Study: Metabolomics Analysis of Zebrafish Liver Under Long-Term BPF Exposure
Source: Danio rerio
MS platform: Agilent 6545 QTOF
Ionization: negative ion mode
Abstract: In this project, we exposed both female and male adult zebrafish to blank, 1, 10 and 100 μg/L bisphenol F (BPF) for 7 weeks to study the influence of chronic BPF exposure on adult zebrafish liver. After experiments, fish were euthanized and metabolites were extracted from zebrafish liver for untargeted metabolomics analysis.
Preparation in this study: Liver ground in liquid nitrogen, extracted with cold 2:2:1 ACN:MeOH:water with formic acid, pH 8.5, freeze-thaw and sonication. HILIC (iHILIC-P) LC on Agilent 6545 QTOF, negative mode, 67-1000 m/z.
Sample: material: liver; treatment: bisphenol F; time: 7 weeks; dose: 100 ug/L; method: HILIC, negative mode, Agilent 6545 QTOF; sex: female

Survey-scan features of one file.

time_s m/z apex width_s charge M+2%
17 119.0 1.2e4 10 - -
34 195.9 3.7e2 18 - -
38 171.0 5.0e2 15 - -
39 249.0 5.1e4 27 - -
43 143.1 6.2e2 18 - -
44 104.0 1.0e3 21 - -
44 83.0 6.2e2 18 - -
44 272.9 4.9e2 15 - -
45 95.0 1.1e4 69 - -
45 116.9 1.3e3 18 - -
45 208.9 5.1e2 15 - -
45 136.0 4.9e2 20 - -
45 258.9 4.7e2 14 - -
46 173.0 1.9e3 15 - -
48 77.0 7.6e2 66 - -
48 336.9 5.8e2 15 - -
48 87.0 4.4e2 14 - -
49 154.9 3.4e2 10 - -
50 169.1 6.9e2 18 - -
53 509.3 1.8e4 5 1 6
53 499.2 5.4e2 8 - -
53 485.1 5.3e2 14 - -
53 513.2 5.3e2 10 - -
54 865.5 3.4e4 5 1 11
54 489.3 1.8e3 7 1 -
54 337.2 1.1e3 6 - -
54 507.3 6.4e2 4 - -
54 351.2 4.4e2 4 - -
55 311.2 2.1e4 6 1 3
55 325.2 2.0e4 6 1 4
55 339.2 1.1e4 6 1 5
55 265.1 3.9e3 6 1 -
55 250.0 8.9e2 26 - -
55 307.2 7.7e2 6 - -
55 747.5 7.1e2 5 - -
55 279.2 6.6e2 8 - -
55 773.5 6.1e2 5 - -
55 590.4 4.0e2 5 - -
56 473.3 6.2e3 8 1 6
56 321.2 5.9e3 7 1 8
56 297.2 5.7e3 7 - -
56 434.2 1.0e3 7 - -
56 315.1 9.6e2 7 - -
56 408.2 8.4e2 6 - -
56 388.2 6.0e2 5 - -
56 719.5 5.5e2 4 - -
57 283.3 1.2e5 4 1 1
57 327.2 4.4e4 6 1 12
57 605.4 4.9e3 5 1 -
57 362.2 1.8e3 7 1 -
57 309.3 1.1e3 9 - -
57 229.1 9.0e2 6 - -
57 269.2 7.5e2 8 - -
57 535.3 6.2e2 7 - -
57 311.3 5.9e2 5 - -
58 281.3 4.7e4 5 1 -
58 883.5 3.0e4 5 1 -
58 881.5 2.4e4 5 1 -
58 279.2 2.1e4 5 1 -
58 301.2 1.0e4 6 1 23
58 834.5 9.8e3 5 1 14
58 806.5 7.8e3 5 1 21
58 857.5 3.0e3 5 1 20
58 909.6 9.3e2 5 - -
58 832.5 9.2e2 5 1 -
58 307.3 8.3e2 5 - -
58 305.2 8.2e2 7 - -
58 907.5 7.8e2 5 1 -
58 903.5 7.1e2 5 - -
58 905.5 7.1e2 4 - -
58 305.2 6.3e2 6 - -
58 454.2 6.2e2 5 - -
58 591.4 5.7e2 5 - -
58 869.5 5.0e2 8 - -
58 331.3 5.0e2 5 - -
59 255.2 2.3e5 5 1 1
59 855.5 5.9e3 5 1 -
59 227.2 2.8e3 6 - -
59 253.2 2.8e3 5 1 -
59 879.5 2.6e3 5 1 -
59 309.2 1.1e3 10 - -
59 241.2 8.7e2 7 - -
59 297.2 5.5e2 8 - -
59 299.2 5.5e2 9 - -
59 271.2 4.2e2 9 - -
59 555.3 4.1e2 4 - -
60 654.3 1.7e3 6 1 -
60 269.1 1.2e3 7 - -
60 626.3 5.5e2 4 - -
60 312.3 4.5e2 5 - -
61 293.2 1.3e5 6 1 1
61 515.3 2.4e4 6 1 5
61 788.5 3.2e3 7 1 -
61 429.4 1.6e3 6 1 -
61 199.2 1.6e3 7 - -
61 236.1 1.3e3 7 - -
61 221.2 8.4e2 7 - -
61 248.1 5.7e2 5 - -
62 762.5 1.1e4 7 1 29
62 790.5 4.5e3 7 1 -
